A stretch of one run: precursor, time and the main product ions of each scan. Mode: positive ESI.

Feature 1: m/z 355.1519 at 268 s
strong (>30%): 355.1509
medium (5-30%): 353.2406 163.0398 288.9275 322.0960 353.1995
weak (<5%): 203.0310 298.1567 266.9380 157.0951 211.1319 353.1326 331.0461 86.0947 184.0141 353.1080 236.9637 268.1570 316.8868 185.0134 246.0534 337.2295 293.0735 204.1221 266.9146 292.1080 302.1080

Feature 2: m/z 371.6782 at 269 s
strong (>30%): 371.6771
medium (5-30%): 328.1559 149.0622 340.6549 349.6536 122.0413 301.1379 214.0978 219.0907 238.1023 279.1599 306.1495 169.0847 313.1577 327.1588 209.1136 222.0007 341.1542
weak (<5%): 201.0787 297.1246 201.1070 305.1434 86.0940 217.0728 279.1440 350.1645 274.0671 218.9298

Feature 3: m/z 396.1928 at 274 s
strong (>30%): 396.1931
medium (5-30%): 387.6794 352.0912 176.9579 325.6559 382.1992 145.0297 278.1241 196.2099 331.1239 382.6913 388.1978 343.6545
weak (<5%): 251.1229 271.0574 297.0894 154.0476 207.0623 375.2185 167.0129 184.9795 193.0840 384.1268 330.9602 157.0450 297.1406 328.8947 219.0812

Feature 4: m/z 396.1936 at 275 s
strong (>30%): 396.1960
medium (5-30%): 373.1946 382.1988 382.6989 365.6821 274.1630 308.1523 380.1618 330.9355 394.1263 325.6511 373.6807 192.0781 224.0822 137.0510 167.0669 239.0686 258.1241 272.1109 232.0576 339.1525 203.0384 326.1543 328.8958 333.8815 192.9386 272.0906 297.1321

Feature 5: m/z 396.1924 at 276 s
strong (>30%): 396.1966 382.2058
medium (5-30%): 374.1814 127.0258 232.0312 326.1958 275.1270 335.8861 370.8516 300.8847 355.1238 388.1640 393.6846 377.3185 164.9451 348.9762 382.3091 382.7002 388.6839 389.2006 302.9341 375.0923 387.6902 312.8528 225.0164 337.1088 193.1201 226.9151

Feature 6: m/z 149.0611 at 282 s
strong (>30%): 149.0585
medium (5-30%): 132.0121 130.0091 131.9252 77.0402 130.0618 124.9940 88.0124

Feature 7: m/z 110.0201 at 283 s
strong (>30%): 87.0047 99.0131
medium (5-30%): 96.0091 82.9975 97.0098 98.0087

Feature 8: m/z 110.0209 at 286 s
strong (>30%): 96.0095 87.0046
medium (5-30%): 99.0126 86.0078

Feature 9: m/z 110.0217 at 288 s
strong (>30%): 87.0062 96.0088 86.0078 98.0212
medium (5-30%): 88.0059 108.0165 99.0132

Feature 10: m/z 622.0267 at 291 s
strong (>30%): 622.0304
medium (5-30%): 539.9983 250.1857
weak (<5%): 170.9676 393.9755 455.9860 313.0023 462.0023 603.2415 245.9373 603.3170 241.9423 349.9710 476.0416 579.4553 324.2448 558.2931 273.9182 287.9518 334.9381 367.9634 163.0076 416.9521 280.9880 331.9158 390.9568 423.3214 575.9027

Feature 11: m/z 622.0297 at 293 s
strong (>30%): 622.0284
medium (5-30%): 395.1019 393.9667 228.9732 455.9220
weak (<5%): 250.1805 396.1371 415.9784 540.0073 267.9058 337.1050 210.9220 298.8831 416.9643 426.9387 541.0098 115.9601 308.9398 563.9642 618.6888 303.0901 321.1738 386.0348 537.8240 186.9599 253.0803 575.0192 588.3239

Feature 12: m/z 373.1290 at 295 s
strong (>30%): 373.1246
medium (5-30%): 343.0877 185.0615 315.0844 339.0822 211.0552 148.9922 267.0600 298.0446 297.0821 344.0892 185.0450 199.2457 171.0249 177.0607 306.9025 341.1009 358.1053 325.0612 357.0981 275.0073 316.0816 184.0469 330.1578 340.0929 284.1136 330.9323 359.1027

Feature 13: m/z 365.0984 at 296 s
strong (>30%): 295.1273 357.1695 335.0465 338.2233 173.1495 175.1120 318.8746
medium (5-30%): 135.0016 249.7469 343.0821 133.9710 320.9187 217.0763 347.2456 254.0427 361.8971 280.9590 277.1176

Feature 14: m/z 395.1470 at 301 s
strong (>30%): 395.1439
medium (5-30%): 270.1318 350.8754 247.1243 353.4101 128.9976 389.1264 193.0948 194.1283 197.1169 270.9297 304.9281 225.0142 317.9978 179.0246 322.8940 363.1827 393.1261 378.3304 285.1820 137.0604 226.9577 330.9096 352.8604 391.8599 299.8890 339.0808
weak (<5%): 326.9458

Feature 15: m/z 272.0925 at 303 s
strong (>30%): 272.0893
medium (5-30%): 257.0706 214.0478 171.0378 171.0702 249.0602 125.0960 242.9194 176.1475 244.0942 228.9299 147.0958 229.0774 255.1543 254.9620
weak (<5%): 184.0605 132.9866

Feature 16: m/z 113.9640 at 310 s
strong (>30%): 113.9650
medium (5-30%): 90.9481

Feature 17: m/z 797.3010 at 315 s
strong (>30%): 395.1673
medium (5-30%): 396.1699 425.1212
weak (<5%): 426.1263 395.0658

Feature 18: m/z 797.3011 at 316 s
strong (>30%): 395.1669
medium (5-30%): 425.1227 396.1725 395.0928 395.0817 397.1740
weak (<5%): 426.1247

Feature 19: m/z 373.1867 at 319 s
strong (>30%): 187.0943 327.0501 345.0678 362.0226 203.0319 153.0266 328.0641 111.0444 151.0419 360.4455 228.1241 147.0612 245.1339 158.9678 129.0549 196.1037 215.0274 226.9786 286.9624 332.8925 346.9549 300.9809 320.9340 343.8507 169.0924 266.9167 327.0109 360.0713

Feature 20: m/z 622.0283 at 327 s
strong (>30%): 622.0291
medium (5-30%): 540.0034 477.9908
weak (<5%): 331.9502 337.1220 245.9376 311.9502 524.8486 436.7610 267.9437 576.8853 206.9036 312.9502 393.9747 232.9125 159.0816 551.2872 585.1986 300.9016 522.9691 560.0063 556.3868 248.9112 414.9992 616.8985 130.0503 228.9100 287.9480

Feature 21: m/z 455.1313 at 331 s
strong (>30%): 455.1286
medium (5-30%): 425.0767 440.1046 426.0786 317.0230
weak (<5%): 194.0143 337.0129 408.8513 129.1025 135.0080 231.0456 428.8486 212.0732 218.9984 298.9618 375.9875 397.0926 439.1123 149.0618 270.9198 410.0475 426.0158 430.2822 453.1492 429.0228

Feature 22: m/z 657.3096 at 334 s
strong (>30%): 657.3084
medium (5-30%): 413.1774 227.0911 245.1385
weak (<5%): 337.1019 453.2029 414.1793 612.8834 295.0418 141.0931 268.1237 345.1569 387.9230 523.7219 197.0609 619.3238 521.0893 129.0546 246.1354 527.0361 169.0827 209.0467 267.1152 348.9363 428.1929 434.0130 483.1183 561.2968

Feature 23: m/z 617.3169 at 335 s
strong (>30%): 617.3214 187.0938 245.1406
medium (5-30%): 227.1212 169.0849 111.0492 331.9568 174.0372 549.3853 329.9615 333.2814 540.0127 221.0636 375.1967 432.2406 231.1413 497.9325 502.0489 557.8412 266.9272 406.8777 538.9240 167.0848 123.0633 328.8710 373.1804 520.3598 101.0550

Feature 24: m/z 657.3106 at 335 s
strong (>30%): 657.3109
medium (5-30%): 413.1726 453.2066
weak (<5%): 186.8432 227.0860 245.1339 187.0949 209.0724 338.1065 433.2364 414.1780 169.0903 337.0929 654.3600 590.0985 237.0261 453.2651 562.7104 621.6182 413.1243 472.8761 555.1241 472.8004 588.1328 129.0538 185.0372 373.1912 474.8372

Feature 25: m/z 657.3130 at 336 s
strong (>30%): 657.3142
medium (5-30%): 413.1738 453.2083 187.1026 414.1774
weak (<5%): 337.0944 227.0840 373.1800 610.8751 485.0289 468.8724 267.1199 431.2221 493.3230 272.9298 454.1989 454.2192 129.0548 227.1276 425.2310 129.1010 448.8665 242.8247 245.1386 247.1356 324.9480 195.1353 149.0568

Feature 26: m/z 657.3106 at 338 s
strong (>30%): 657.3114
medium (5-30%): 413.1849 337.1026 227.0885 245.1392 453.2205 391.1201 413.1353
weak (<5%): 475.0980 635.7798 187.0973 169.0470 231.0960 475.9661 229.1014 267.1167 356.8851 129.0553 460.8748 547.8237 305.8658 335.9896 130.0456 326.0881 413.0775 537.1801 650.2380 115.0349

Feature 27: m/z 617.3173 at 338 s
strong (>30%): 617.3141 187.0975 227.1266 169.0868 245.1390 111.0420 245.9382 247.9329 228.1375
medium (5-30%): 129.0557 373.1784 177.1170 243.9456 502.7657 603.5350 85.0675 411.9792 269.9285 558.9695 214.0516 378.8460 382.8663 307.2239 559.2589 420.9944 510.0232 548.7684 279.1270

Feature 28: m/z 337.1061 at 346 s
strong (>30%): 337.1057
weak (<5%): 305.9097 166.0202 319.1900 199.0649 185.0145 222.9137 147.1124 252.9450 298.3077 245.0453 328.9985 315.0786 328.8830 250.9376 334.7255 211.0653 292.9430 101.0589 121.0125 154.9986 330.0250 334.4076

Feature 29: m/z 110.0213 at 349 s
strong (>30%): 96.0107 87.0065 99.0102
medium (5-30%): 87.0507 99.9500 92.9522 107.9573

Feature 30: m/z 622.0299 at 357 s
strong (>30%): 622.0297
medium (5-30%): 477.9952 540.0130 351.9558 232.9345 331.9583 430.6860 97.0317 248.9249 289.9477 507.2147 277.9102 349.9521 476.0093 489.1487 306.9390 204.9720 457.9968 167.9932 170.0865 327.0569 395.9780
weak (<5%): 109.0282 257.1515 312.9355 562.9423 564.7960 267.9388

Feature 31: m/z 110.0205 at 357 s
strong (>30%): 87.0047 96.0070 110.0184
medium (5-30%): 105.0141 78.0007 88.0061 94.9437 106.0182

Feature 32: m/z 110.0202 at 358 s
strong (>30%): 87.0037 99.0112 96.0116 100.0126
medium (5-30%): 90.9472 89.9509 97.0113

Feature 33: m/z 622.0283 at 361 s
strong (>30%): 622.0265
medium (5-30%): 540.0073 620.1682 267.9357 316.8911 558.0243 245.9449 287.9461 357.0710 391.9922 455.9763 344.8680 135.0044 217.2264 598.9506 290.9165 292.9177 331.8809 598.0620 210.9183 266.1452 309.9441 365.2201 558.8781
weak (<5%): 244.9184 527.1142 135.0449 562.9249

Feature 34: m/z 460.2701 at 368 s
strong (>30%): 119.0864 415.2098 460.2706
medium (5-30%): 135.0821 416.2161 129.0571 281.1414 282.1447 147.0745
weak (<5%): 163.1565 421.5108 149.0177 200.1645 362.9376 417.2057 260.9297 129.0369 417.0820 163.0362 189.9066 415.1570 419.0331

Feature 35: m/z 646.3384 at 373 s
strong (>30%): 337.1424 297.1500 163.0395
medium (5-30%): 135.1172 153.1275 315.1604 298.1524 332.1847 335.1278 213.0552 316.1655 164.0421 175.0369
weak (<5%): 199.0370 136.1215 154.1330 185.0237 201.0581 333.1865

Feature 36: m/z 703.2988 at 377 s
strong (>30%): 703.2971
medium (5-30%): 700.3547 497.1794 658.2610 498.1827 556.1918 629.2296 699.3689 575.2088
weak (<5%): 701.3689 483.1693 482.1573 685.2928 365.1083 660.2667 528.1445 657.2542 469.1545 659.2624 542.8308 686.2964 371.1130 503.1228 389.0982 511.2060 633.2625 501.1766 499.1845

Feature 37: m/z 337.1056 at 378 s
strong (>30%): 337.1038
weak (<5%): 215.0384 335.1317 286.8777 103.0710 179.1108 335.2601 119.0687 185.0221 331.9012 175.1331 175.0650 297.7973 275.1309 101.0051 200.8768 272.8746 330.9663 317.2127 256.9290

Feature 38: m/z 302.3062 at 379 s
strong (>30%): 302.3026
medium (5-30%): 290.0217 243.1033 85.1006 256.8711 298.8705

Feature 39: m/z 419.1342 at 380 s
strong (>30%): 419.1318
medium (5-30%): 389.0909 388.1617 346.0683 386.1017 371.0815 353.0957 390.0917 275.0394 310.9144 165.0532 357.1039 373.0204 296.0230 250.9434 352.8661 404.1105 227.0567 326.9120 333.0597 168.0024 303.0498 341.0633 215.0307 316.0248 331.1855 349.2168
weak (<5%): 160.9202

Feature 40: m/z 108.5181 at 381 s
strong (>30%): 87.0044 96.0108
medium (5-30%): 99.9488

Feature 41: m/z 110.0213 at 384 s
strong (>30%): 87.0039 98.8656 99.0109 97.0285
medium (5-30%): 96.0101 86.0054 105.0017 98.0132

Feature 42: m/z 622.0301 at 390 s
strong (>30%): 622.0319
medium (5-30%): 247.9356 245.9371 558.0147 540.0127 275.9660 311.1342 393.9746 517.7673 540.9980 181.1202 346.2992 539.2125 521.3847 139.0083 434.8390 372.8570 604.8035 247.9689 344.1291 375.9591 482.8467 233.9092 348.9609 243.9726 333.9558 480.8994 558.1270

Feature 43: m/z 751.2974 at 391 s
strong (>30%): 153.1280
medium (5-30%): 419.1380 135.1159 154.1329 389.0863 363.1415 404.1044 544.8832 639.1670 183.0349 90.9783 167.0372 611.0339 615.7289 635.2382 120.0349 140.0697 535.1426 657.9949 640.1236 318.8704 420.1449 437.1586 166.0060 287.1005 317.8553 446.9793 727.9305

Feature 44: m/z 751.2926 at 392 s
strong (>30%): 153.1300
medium (5-30%): 154.1276 419.1298 135.0048 119.8400 283.8615 622.7199 547.2120 504.1034 299.1931 158.0746 566.6956 711.8420 748.0082 528.8746 624.1022 709.7645 242.0886 275.2098 548.9440 683.2667 90.9777 391.0811 434.7748 501.8820 535.1605 627.9916 135.1198

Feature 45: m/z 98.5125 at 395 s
strong (>30%): 87.0048 96.0101
medium (5-30%): 77.9989 97.0106

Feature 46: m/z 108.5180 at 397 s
strong (>30%): 98.5133
medium (5-30%): 96.0096 87.0044 97.5147 98.0126

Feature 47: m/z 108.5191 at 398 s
strong (>30%): 98.5130 87.0052
medium (5-30%): 98.4889 96.0078

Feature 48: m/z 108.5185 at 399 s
strong (>30%): 96.0089 87.0067 86.9592
medium (5-30%): 87.0827

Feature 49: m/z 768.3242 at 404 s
strong (>30%): 153.1272 401.1238 419.1337
medium (5-30%): 154.1306 135.1153 768.3250 402.1288 371.0783 93.0732 404.1131 389.0804 420.1311 241.0720 361.0863 390.0900
weak (<5%): 447.2160 611.1494 420.0903 697.2589 440.0988 715.2867 395.0599 733.2785 395.7945 83.0845 136.1065 165.0546 235.0199

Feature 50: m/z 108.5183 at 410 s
strong (>30%): 96.0131 87.0050 78.0005 105.0155
medium (5-30%): 97.9495

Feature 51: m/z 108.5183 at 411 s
strong (>30%): 98.5137 87.0042
medium (5-30%): 96.0100 107.0134 89.5056

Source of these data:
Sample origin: Citrus sinensis
Instrument: maXis 4G
Study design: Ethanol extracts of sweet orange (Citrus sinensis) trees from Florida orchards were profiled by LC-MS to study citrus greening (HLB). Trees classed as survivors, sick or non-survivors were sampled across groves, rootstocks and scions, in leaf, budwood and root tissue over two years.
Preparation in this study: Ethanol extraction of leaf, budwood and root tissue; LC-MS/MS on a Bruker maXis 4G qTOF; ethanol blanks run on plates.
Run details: disease rating: 1; health: Non-Survivor; setting: orchard grove; material: Leaf; extract: ethanol; strain: Ruby Red scion; genotype: rootstock 897 (Cleo x Flying Dragon Trifoliate)
Project: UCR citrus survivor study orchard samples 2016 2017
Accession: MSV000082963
